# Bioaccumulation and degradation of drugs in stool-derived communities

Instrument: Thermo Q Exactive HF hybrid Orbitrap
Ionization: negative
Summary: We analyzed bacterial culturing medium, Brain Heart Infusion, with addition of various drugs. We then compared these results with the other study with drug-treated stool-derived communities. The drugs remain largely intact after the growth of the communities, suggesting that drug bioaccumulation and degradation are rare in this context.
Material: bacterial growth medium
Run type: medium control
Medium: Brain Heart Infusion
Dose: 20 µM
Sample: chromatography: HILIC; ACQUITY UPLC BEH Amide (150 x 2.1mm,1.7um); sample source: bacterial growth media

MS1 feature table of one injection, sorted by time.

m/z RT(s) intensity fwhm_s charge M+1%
657.327 149 2.9e5 2 1 49
314.136 149 2.5e5 4 - -
444.246 149 2.4e5 2 - -
260.104 149 2.2e5 2 - -
131.045 149 2.0e5 2 - -
224.067 149 2.0e5 3 - -
105.018 149 1.9e5 3 - -
488.273 149 1.9e5 2 - -
141.066 149 1.4e5 2 - -
425.160 149 1.4e5 3 - -
365.135 149 1.3e5 2 - -
71.013 149 1.5e6 5 - -
393.188 149 1.3e6 4 1 15
297.070 149 5.5e5 1 - -
252.099 149 2.6e5 2 - -
181.060 149 2.0e5 3 - -
379.136 149 1.7e5 1 - -
235.926 149 1.4e5 9 - -
95.013 149 1.4e5 5 - -
125.024 149 1.4e5 3 - -
143.034 150 1.3e6 3 - -
187.022 150 5.5e5 3 - -
129.936 150 5.0e5 3 - -
99.925 150 4.4e5 3 - -
266.088 150 2.9e5 3 - -
174.926 150 1.9e5 2 - -
85.029 150 1.6e5 3 - -
261.979 150 1.6e5 3 - -
793.865 150 1.4e5 3 - -
269.112 151 7.0e5 4 - -
289.081 151 3.4e5 2 - -
337.100 151 2.8e5 3 - -
326.125 151 2.1e5 3 - -
112.648 151 1.6e5 3 - -
357.068 151 1.3e5 2 - -
316.042 151 1.1e6 2 1 16
267.060 151 1.0e6 2 - -
335.047 151 5.4e5 2 - -
384.029 151 5.2e5 2 - -
758.868 151 4.3e5 3 - -
102.956 151 3.0e5 4 - -
452.017 151 2.9e5 2 - -
523.253 151 2.4e5 3 - -
403.035 151 2.2e5 2 - -
281.112 151 1.9e5 3 - -
289.042 151 1.7e5 2 - -
520.005 151 1.7e5 2 - -
212.115 151 1.7e5 2 - -
62.240 151 1.6e5 3 - -
84.990 151 1.6e5 3 - -
62.241 151 1.4e5 3 - -
724.874 151 1.5e6 3 1 15
792.861 151 9.9e5 3 - -
860.849 151 5.7e5 3 - -
690.880 151 5.1e5 3 - -
826.856 151 3.8e5 3 - -
184.059 151 3.5e5 3 - -
725.376 151 2.3e5 3 2 97
894.843 151 1.9e5 2 - -
827.357 151 1.6e5 2 - -
691.381 151 1.5e5 3 - -
759.369 151 1.4e5 3 - -
622.892 152 2.3e5 3 - -
367.110 152 2.0e5 3 - -
323.084 152 6.2e5 2 - -
391.071 152 2.4e5 2 - -
228.049 152 2.0e5 2 - -
215.997 152 1.5e5 3 - -
459.059 152 1.3e5 2 - -
113.008 153 1.4e6 3 - -
112.963 153 1.3e6 3 - -
132.923 153 9.6e5 5 - -
299.122 153 5.9e5 3 - -
101.933 153 4.9e5 5 - -
475.181 153 4.2e5 3 - -
98.938 153 3.2e5 3 - -
113.925 153 2.9e5 5 - -
739.923 153 2.7e5 2 - -
156.077 153 2.0e5 2 - -
117.918 153 1.9e5 2 - -
495.190 153 1.8e5 3 - -
543.169 153 1.6e5 2 - -
105.018 153 9.7e5 1 - -
467.973 153 7.4e5 2 - -
173.926 153 7.3e5 3 - -
116.920 153 6.7e5 3 1 10
535.960 153 6.1e5 2 - -
603.948 153 5.2e5 2 - -
671.935 153 3.4e5 2 - -
145.923 153 3.0e5 5 - -
270.146 153 1.9e5 3 - -
489.236 153 1.8e5 2 - -
331.998 154 1.4e6 3 1 9
227.077 154 1.3e6 2 - -
399.985 154 1.2e6 2 1 12
473.208 154 6.9e5 3 1 25
285.107 154 4.2e5 5 - -
370.162 154 3.9e5 3 - -
129.935 154 3.5e5 3 - -
201.981 154 3.4e5 2 - -
